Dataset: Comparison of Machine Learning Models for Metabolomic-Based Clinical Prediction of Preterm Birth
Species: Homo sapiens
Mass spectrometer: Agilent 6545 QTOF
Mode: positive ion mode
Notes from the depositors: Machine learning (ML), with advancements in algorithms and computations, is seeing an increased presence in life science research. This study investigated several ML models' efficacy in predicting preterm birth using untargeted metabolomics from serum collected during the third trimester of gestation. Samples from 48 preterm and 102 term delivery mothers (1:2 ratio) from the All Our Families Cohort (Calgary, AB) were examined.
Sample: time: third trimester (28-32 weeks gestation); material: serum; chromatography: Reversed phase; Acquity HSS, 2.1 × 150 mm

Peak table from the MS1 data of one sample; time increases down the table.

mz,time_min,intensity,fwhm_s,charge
173.049,6.43,5.0e2,3,-
255.193,6.44,1.4e3,3,-
351.176,6.44,7.6e2,6,-
727.443,6.44,5.4e2,7,-
122.096,6.45,3.8e3,4,-
293.195,6.45,1.4e3,5,-
329.156,6.45,1.4e3,7,-
121.088,6.45,8.8e2,4,-
243.157,6.46,2.2e3,6,-
195.099,6.47,2.3e3,4,-
397.229,6.47,1.1e3,8,-
279.120,6.47,1.0e3,10,-
297.166,6.47,5.5e2,10,-
192.107,6.49,5.7e2,18,-
246.243,6.49,2.1e3,3,1
241.104,6.50,9.3e2,5,-
241.177,6.50,6.4e2,4,-
124.551,6.50,6.1e2,18,-
433.276,6.50,1.8e3,9,-
367.135,6.50,5.1e2,3,-
419.243,6.52,8.2e2,6,-
238.178,6.53,1.4e3,4,-
214.143,6.53,5.9e2,4,-
302.032,6.53,2.1e3,3,-
339.177,6.53,9.6e2,9,-
107.085,6.53,8.4e2,13,-
309.130,6.53,6.1e2,5,-
477.302,6.54,2.3e3,9,1
304.028,6.54,1.2e3,3,-
441.255,6.54,7.0e2,7,-
323.182,6.54,6.8e2,6,-
314.232,6.54,5.3e2,4,-
219.174,6.55,1.2e3,4,-
291.120,6.57,8.7e2,5,-
432.256,6.57,2.0e3,5,-
297.130,6.58,2.2e3,4,1
219.099,6.58,1.1e3,4,-
267.120,6.58,3.5e3,4,1
227.104,6.58,9.4e2,3,-
294.168,6.58,6.1e2,3,-
